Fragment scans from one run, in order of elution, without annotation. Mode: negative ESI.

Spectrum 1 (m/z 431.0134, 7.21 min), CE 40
strong (>30%): 130.984 158.978 226.966 350.992 370.996 411.001
medium (5-30%): 114.989 214.231 214.258 262.970 283.000 300.979 302.989 390.986

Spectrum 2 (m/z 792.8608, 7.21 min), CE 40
strong (>30%): 216.189
medium (5-30%): 60.899 209.918 282.331 300.983 620.848

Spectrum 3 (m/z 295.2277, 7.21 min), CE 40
strong (>30%): 130.983 158.978 295.228
medium (5-30%): 102.988 114.987 195.138 226.968 254.989 274.997 277.216
weak (<5%): 86.993 226.994 251.205 266.989

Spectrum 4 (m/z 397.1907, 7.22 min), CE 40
strong (>30%): 397.189
medium (5-30%): 90.933 118.966 160.976 192.930 283.089 285.107 288.992 290.990 300.975 328.990 336.996 356.987 376.996

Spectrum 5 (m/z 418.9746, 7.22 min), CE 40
strong (>30%): 168.990 218.988 283.269 300.999 378.996 398.994
medium (5-30%): 220.992 249.001 290.990 302.991 314.990 358.997

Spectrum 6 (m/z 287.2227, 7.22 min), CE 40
strong (>30%): 287.223
medium (5-30%): 216.992 218.983 226.996 247.001 266.990
weak (<5%): 157.124 178.993 190.990 206.990 238.995 241.221 257.075 259.089

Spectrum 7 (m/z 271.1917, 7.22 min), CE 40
strong (>30%): 204.989 271.193
medium (5-30%): 108.990 141.129 155.144 197.193 202.995 211.003 215.115 223.001 227.204 230.989 250.997 253.183

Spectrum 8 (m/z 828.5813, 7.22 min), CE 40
strong (>30%): 62.471 300.994
medium (5-30%): 71.560 159.718 235.622 432.767 710.612

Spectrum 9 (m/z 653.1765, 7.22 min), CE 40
strong (>30%): 112.985 300.992 310.943
medium (5-30%): 439.098

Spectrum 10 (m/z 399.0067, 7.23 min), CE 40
strong (>30%): 262.997 290.992 300.994 318.987 330.986 338.992 358.999 378.992
medium (5-30%): 75.108 78.958 179.937 205.051 263.770 290.958

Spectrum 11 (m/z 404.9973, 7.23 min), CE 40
strong (>30%): 300.997 364.993 405.002
medium (5-30%): 132.980 240.991 278.991 297.003 316.986 324.995 344.995 384.995

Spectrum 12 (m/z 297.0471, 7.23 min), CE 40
strong (>30%): 149.009 256.988 276.995 297.052
medium (5-30%): 92.927 132.982 160.977 190.994 216.992 228.988 240.991 248.999 264.984 281.019

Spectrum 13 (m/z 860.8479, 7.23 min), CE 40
strong (>30%): 300.977 301.019 710.926
medium (5-30%): 62.007 188.943 236.944 442.176 494.257 533.419

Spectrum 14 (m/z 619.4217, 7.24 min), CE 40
strong (>30%): 214.125 214.151
medium (5-30%): 245.115 300.973 301.012 367.672 619.430

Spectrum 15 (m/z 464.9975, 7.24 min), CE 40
strong (>30%): 96.959 300.980 464.999
medium (5-30%): 77.936 82.996 152.997 158.894 158.985 175.895 350.210 397.198 405.004 424.990 445.002

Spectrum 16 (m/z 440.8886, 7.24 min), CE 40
strong (>30%): 146.960 174.956 214.228 304.914
medium (5-30%): 111.131 214.157 214.186 214.269 300.982 314.989 380.987 400.984 421.000

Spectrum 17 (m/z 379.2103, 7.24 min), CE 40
strong (>30%): 146.960 174.955
medium (5-30%): 242.943 311.223 379.209
weak (<5%): 118.965 171.102

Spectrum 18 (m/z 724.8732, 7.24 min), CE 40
strong (>30%): 300.983
medium (5-30%): 91.905 129.953 710.472

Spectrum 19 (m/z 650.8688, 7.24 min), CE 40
strong (>30%): 215.997 300.987
medium (5-30%): 86.936 130.159 146.961 174.957 194.129 214.852 216.023 487.000

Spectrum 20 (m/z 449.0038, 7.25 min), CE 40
strong (>30%): 78.958 112.985 152.995 214.177 313.238 449.003
medium (5-30%): 129.092 174.957 214.139 300.989 335.225 381.230 408.997 429.000

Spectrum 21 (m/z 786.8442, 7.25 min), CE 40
strong (>30%): 213.777
medium (5-30%): 89.891 100.985 165.203 268.109 300.984 485.678

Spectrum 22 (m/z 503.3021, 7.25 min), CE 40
strong (>30%): 215.805 503.304
medium (5-30%): 98.032 300.982 399.259 462.997 482.994

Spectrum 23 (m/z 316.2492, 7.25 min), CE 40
strong (>30%): 112.984 214.075
medium (5-30%): 180.972 300.981

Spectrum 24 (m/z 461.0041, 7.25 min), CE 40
strong (>30%): 440.994 461.006
medium (5-30%): 64.987 152.996 257.740 276.996 300.981 324.966 352.985 380.993 400.991

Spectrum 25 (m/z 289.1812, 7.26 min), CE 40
strong (>30%): 146.960 158.979 174.955 240.992 289.181
medium (5-30%): 109.076 112.986 130.984 200.997 221.120 228.991 243.103 248.998 268.988

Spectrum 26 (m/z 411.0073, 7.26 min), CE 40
strong (>30%): 343.260
medium (5-30%): 128.842 158.091 161.094 198.188 281.264 301.002 302.991 304.984 323.002 330.985 350.995 370.994 390.993

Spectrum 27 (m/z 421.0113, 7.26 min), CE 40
strong (>30%): 148.956 214.900 214.926 216.946 284.935 300.995
medium (5-30%): 95.963 120.962 284.271 375.034 380.989 400.998

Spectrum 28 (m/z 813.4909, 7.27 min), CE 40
strong (>30%): 216.391
medium (5-30%): 62.385 110.954 300.989 315.725

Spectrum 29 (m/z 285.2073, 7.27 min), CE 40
strong (>30%): 148.956 264.994 285.207
medium (5-30%): 78.958 120.962 178.994 216.946 216.988 244.987
weak (<5%): 104.880 176.997 197.004 239.203 267.197

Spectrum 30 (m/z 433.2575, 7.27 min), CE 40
strong (>30%): 301.001 347.258 365.271 387.251
medium (5-30%): 78.958 152.997 160.976 315.160 352.985 369.244 372.996 392.996 412.993

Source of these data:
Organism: Triticum aestivum
Mass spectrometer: Thermo Q Exactive HF-X Orbitrap
Preparation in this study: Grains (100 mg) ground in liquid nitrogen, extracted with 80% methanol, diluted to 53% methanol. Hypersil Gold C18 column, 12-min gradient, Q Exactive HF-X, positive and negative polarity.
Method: negative polarity, C18
Material: grain
Extract: 80% methanol
Strain: Zhengmai 7698
This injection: cultivar: ZM7698
Data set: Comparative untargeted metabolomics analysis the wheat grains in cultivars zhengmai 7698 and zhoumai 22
